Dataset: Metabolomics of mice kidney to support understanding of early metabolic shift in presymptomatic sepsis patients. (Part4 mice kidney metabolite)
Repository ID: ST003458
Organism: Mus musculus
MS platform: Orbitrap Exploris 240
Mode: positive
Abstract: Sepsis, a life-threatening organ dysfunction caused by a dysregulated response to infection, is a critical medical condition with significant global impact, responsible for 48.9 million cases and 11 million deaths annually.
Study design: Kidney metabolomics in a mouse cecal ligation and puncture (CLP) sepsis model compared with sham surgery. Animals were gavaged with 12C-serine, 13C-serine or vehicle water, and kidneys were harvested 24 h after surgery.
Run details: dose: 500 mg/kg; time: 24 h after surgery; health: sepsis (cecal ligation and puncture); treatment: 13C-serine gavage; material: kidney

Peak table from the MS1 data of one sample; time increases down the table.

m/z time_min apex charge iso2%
90.055 2.49 2.6e5 - -
183.074 2.49 1.7e5 - -
113.034 2.51 5.7e5 1 4
212.959 2.51 1.5e5 - -
114.091 2.52 2.2e5 - -
276.101 2.54 2.0e5 1 -
276.167 2.57 3.3e5 1 -
191.103 2.62 6.1e5 1 -
200.103 2.62 5.5e5 1 -
120.065 2.62 2.9e5 - -
173.092 2.62 2.1e5 1 -
218.114 2.63 6.7e5 1 3
201.087 2.63 4.9e5 1 -
114.091 2.63 2.2e5 - -
259.092 2.64 4.0e5 1 -
286.140 2.64 3.8e5 1 -
152.032 2.64 2.9e5 1 -
73.969 2.64 2.8e5 - -
229.975 2.64 2.4e5 1 8
85.048 2.64 1.4e5 - -
265.122 2.64 1.4e5 1 -
80.049 2.65 3.6e5 - -
245.077 2.66 1.4e5 - -
306.159 2.67 6.3e5 1 4
86.096 2.67 2.2e5 - -
148.043 2.69 2.1e5 1 -
304.162 2.72 2.2e5 1 -
218.139 2.72 2.1e5 1 -
269.161 2.79 8.2e5 1 -
80.049 2.81 3.9e5 - -
150.076 2.82 4.1e5 - -
124.039 2.82 1.4e5 1 -
309.138 2.84 7.1e5 1 4
188.074 2.84 3.7e5 1 4
146.092 2.85 2.7e5 1 -
115.039 2.86 6.4e5 1 -
73.028 2.86 3.3e5 1 -
182.102 2.86 2.7e5 1 -
123.047 2.86 2.4e5 - -
265.001 2.86 1.5e5 - -
